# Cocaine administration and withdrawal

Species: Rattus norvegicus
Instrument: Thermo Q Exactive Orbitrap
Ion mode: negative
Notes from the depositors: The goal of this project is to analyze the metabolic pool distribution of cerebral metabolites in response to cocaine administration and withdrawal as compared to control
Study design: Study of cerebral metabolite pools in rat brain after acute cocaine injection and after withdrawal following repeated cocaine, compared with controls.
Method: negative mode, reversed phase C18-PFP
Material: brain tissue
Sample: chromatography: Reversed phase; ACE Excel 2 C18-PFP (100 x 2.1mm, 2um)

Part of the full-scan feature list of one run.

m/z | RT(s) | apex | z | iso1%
325.2 | 97 | 8.6e3 | - | -
162.1 | 97 | 8.4e3 | - | -
158.1 | 97 | 8.3e3 | - | -
245.1 | 97 | 8.2e3 | - | -
434.1 | 97 | 7.9e3 | - | -
454.1 | 97 | 5.9e3 | - | -
542.3 | 98 | 2.3e4 | 1 | 24
677.2 | 98 | 1.1e4 | 1 | 47
445.2 | 98 | 9.8e3 | 1 | 35
590.0 | 98 | 7.8e3 | - | -
344.0 | 98 | 3.2e4 | 1 | 25
619.0 | 98 | 1.2e4 | - | -
386.1 | 98 | 6.9e3 | - | -
164.0 | 99 | 2.8e4 | - | -
316.2 | 99 | 1.3e4 | - | -
486.0 | 99 | 6.5e3 | - | -
429.2 | 99 | 6.1e3 | - | -
437.2 | 99 | 3.5e4 | 1 | 24
421.0 | 99 | 9.4e3 | - | -
544.1 | 99 | 9.0e3 | 1 | 43
269.0 | 100 | 1.2e4 | - | -
137.0 | 100 | 9.6e3 | - | -
777.1 | 100 | 9.5e3 | 1 | 25
933.3 | 100 | 9.3e3 | 1 | 42
764.1 | 100 | 8.1e3 | 1 | 34
175.1 | 100 | 7.3e3 | - | -
418.2 | 100 | 6.9e3 | - | -
250.1 | 100 | 3.3e4 | - | -
160.0 | 100 | 3.0e4 | - | -
176.0 | 100 | 2.4e4 | 1 | 17
266.1 | 100 | 1.2e4 | - | -
520.1 | 100 | 8.7e3 | 1 | 28
259.1 | 100 | 2.5e4 | - | -
475.2 | 100 | 1.8e4 | 1 | 31
227.1 | 100 | 1.5e4 | - | -
161.1 | 100 | 7.5e3 | - | -
400.2 | 101 | 2.7e4 | - | -
635.3 | 101 | 1.1e4 | 1 | 33
395.2 | 101 | 7.8e3 | - | -
384.2 | 101 | 7.0e3 | - | -
263.2 | 101 | 6.3e3 | - | -
738.9 | 101 | 2.0e4 | 1 | 39
761.2 | 101 | 1.2e4 | - | -
229.2 | 101 | 9.3e3 | - | -
684.0 | 101 | 8.7e3 | - | -
244.2 | 101 | 7.9e3 | - | -
467.1 | 101 | 7.2e3 | - | -
239.1 | 102 | 9.4e3 | - | -
238.1 | 102 | 9.0e3 | - | -
454.2 | 102 | 8.2e3 | - | -
257.1 | 102 | 2.6e4 | - | -
125.0 | 102 | 1.6e4 | - | -
274.1 | 102 | 1.5e4 | - | -
256.3 | 102 | 1.4e4 | - | -
281.2 | 102 | 8.7e3 | - | -
539.0 | 102 | 6.4e3 | - | -
258.2 | 103 | 2.0e4 | - | -
401.2 | 103 | 1.4e4 | - | -
447.2 | 103 | 9.6e3 | 1 | 45
876.2 | 103 | 6.3e3 | 1 | 54
400.1 | 103 | 2.2e4 | - | -
288.0 | 103 | 1.3e4 | 1 | 23
251.2 | 103 | 7.7e3 | - | -
549.2 | 104 | 1.2e4 | - | -
469.2 | 104 | 1.1e4 | 1 | 33
383.1 | 104 | 3.2e4 | 1 | 23
535.1 | 105 | 9.0e3 | - | -
160.1 | 105 | 7.3e3 | - | -
696.0 | 105 | 6.5e3 | - | -
559.0 | 105 | 6.5e3 | - | -
547.1 | 105 | 6.0e3 | - | -
365.1 | 105 | 5.9e3 | - | -
562.2 | 105 | 7.7e3 | - | -
683.4 | 105 | 7.5e3 | - | -
257.1 | 106 | 2.0e4 | - | -
542.0 | 106 | 1.4e4 | 1 | 37
572.5 | 106 | 9.0e3 | - | -
544.0 | 106 | 6.4e3 | - | -
719.4 | 106 | 6.2e3 | 1 | 49
620.2 | 106 | 6.1e3 | 1 | 56
560.1 | 106 | 7.9e3 | 1 | 49
835.0 | 106 | 6.2e3 | 1 | 38
390.1 | 107 | 1.7e4 | 1 | 17
977.1 | 107 | 1.5e4 | 1 | 63
684.2 | 107 | 1.3e4 | 1 | 47
738.9 | 107 | 1.0e4 | - | -
976.3 | 107 | 1.0e4 | - | -
661.1 | 107 | 9.3e3 | - | -
739.9 | 107 | 7.9e3 | - | -
101.0 | 107 | 6.7e3 | - | -
467.1 | 107 | 6.2e3 | - | -
916.1 | 107 | 5.9e3 | - | -
200.2 | 107 | 5.9e3 | - | -
609.3 | 107 | 2.3e4 | 1 | 35
190.1 | 107 | 1.7e4 | - | -
593.3 | 107 | 1.2e4 | 1 | 38
458.3 | 107 | 1.2e4 | 1 | 26
232.2 | 107 | 7.2e3 | - | -
551.0 | 107 | 6.3e3 | - | -
607.2 | 107 | 3.2e4 | 1 | 44
705.0 | 107 | 9.4e3 | 1 | 46
922.2 | 107 | 8.0e3 | 1 | 53
638.1 | 107 | 6.8e3 | - | -
600.3 | 107 | 6.6e3 | - | -
522.2 | 107 | 5.9e3 | - | -
652.8 | 109 | 1.5e4 | 1 | 31
419.2 | 109 | 8.4e3 | - | -
187.1 | 109 | 7.8e3 | - | -
153.0 | 109 | 1.7e4 | - | -
636.9 | 109 | 9.4e3 | - | -
443.2 | 110 | 1.6e4 | 1 | 45
240.0 | 110 | 1.0e4 | - | -
759.1 | 110 | 2.8e4 | - | -
436.2 | 110 | 2.5e4 | 1 | 25
341.0 | 110 | 2.3e4 | 1 | 17
593.0 | 110 | 1.1e4 | - | -
386.1 | 110 | 8.6e3 | - | -
549.3 | 110 | 7.8e3 | - | -
270.1 | 111 | 1.4e4 | 1 | 21
536.1 | 111 | 8.9e3 | - | -
257.0 | 111 | 8.7e3 | - | -
304.1 | 111 | 7.0e3 | - | -
352.1 | 111 | 2.0e4 | 1 | 22
286.0 | 111 | 8.2e3 | - | -
272.0 | 112 | 3.2e4 | 1 | 19
241.0 | 113 | 3.1e4 | 1 | 17
284.9 | 113 | 2.4e4 | - | -
125.0 | 113 | 2.1e4 | 1 | 9
356.1 | 113 | 1.3e4 | 1 | 31
331.1 | 113 | 2.0e4 | - | -
239.0 | 113 | 1.8e4 | - | -
274.1 | 113 | 1.6e4 | - | -
499.2 | 113 | 1.4e4 | 1 | 40
775.0 | 113 | 9.7e3 | - | -
332.2 | 113 | 9.6e3 | - | -
208.1 | 113 | 9.2e3 | - | -
529.2 | 113 | 8.2e3 | 1 | 49
349.2 | 113 | 7.0e3 | - | -
345.0 | 114 | 3.2e4 | 1 | 23
215.2 | 114 | 2.9e4 | - | -
540.4 | 114 | 1.9e4 | - | -
385.2 | 114 | 1.7e4 | - | -
231.2 | 114 | 1.6e4 | 1 | 26
551.2 | 114 | 1.5e4 | 1 | 36
367.3 | 114 | 1.2e4 | - | -
541.4 | 114 | 1.2e4 | - | -
596.3 | 114 | 1.2e4 | 1 | 40
154.1 | 114 | 9.5e3 | - | -
542.3 | 114 | 7.8e3 | - | -
259.2 | 114 | 7.7e3 | - | -
602.2 | 114 | 7.6e3 | - | -
315.2 | 114 | 7.6e3 | - | -
333.2 | 114 | 7.5e3 | - | -
387.3 | 114 | 7.4e3 | - | -
560.3 | 114 | 6.5e3 | 1 | 54
316.2 | 114 | 6.0e3 | - | -
245.1 | 114 | 2.5e4 | 1 | 14
521.3 | 114 | 1.9e4 | 1 | 24
187.1 | 114 | 1.7e4 | - | -
170.2 | 114 | 7.3e3 | - | -
746.3 | 114 | 6.8e3 | - | -
714.2 | 114 | 6.7e3 | - | -
476.3 | 114 | 6.6e3 | - | -
617.3 | 114 | 6.0e3 | 1 | 49
240.2 | 114 | 1.6e4 | - | -
360.2 | 114 | 7.3e3 | - | -
990.2 | 114 | 7.3e3 | - | -
379.2 | 114 | 7.0e3 | - | -
377.1 | 114 | 6.8e3 | - | -
523.2 | 114 | 6.3e3 | - | -
647.0 | 114 | 6.0e3 | - | -
210.1 | 115 | 1.2e4 | - | -
192.1 | 115 | 1.2e4 | - | -
506.1 | 115 | 1.1e4 | - | -
736.0 | 115 | 1.0e4 | - | -
298.2 | 115 | 9.1e3 | - | -
314.2 | 115 | 9.0e3 | - | -
691.2 | 115 | 8.0e3 | 1 | 56
337.2 | 115 | 7.5e3 | - | -
199.1 | 115 | 6.8e3 | - | -
473.2 | 115 | 6.5e3 | - | -
738.2 | 115 | 6.4e3 | 1 | 53
359.2 | 115 | 6.0e3 | - | -
147.1 | 115 | 2.3e4 | - | -
556.1 | 115 | 9.7e3 | - | -
375.1 | 115 | 9.1e3 | - | -
900.9 | 115 | 8.4e3 | - | -
497.2 | 115 | 7.3e3 | - | -
449.3 | 115 | 7.2e3 | - | -
326.1 | 115 | 6.1e3 | - | -
162.0 | 115 | 6.0e3 | - | -
329.0 | 116 | 3.0e4 | 1 | 19
516.2 | 116 | 2.7e4 | 1 | 47
293.2 | 116 | 2.4e4 | - | -
322.1 | 116 | 1.4e4 | - | -
335.2 | 116 | 1.2e4 | 1 | 28
518.2 | 116 | 9.5e3 | 1 | 43
417.2 | 116 | 8.4e3 | - | -
563.1 | 116 | 8.0e3 | 1 | 37
536.1 | 116 | 7.5e3 | - | -
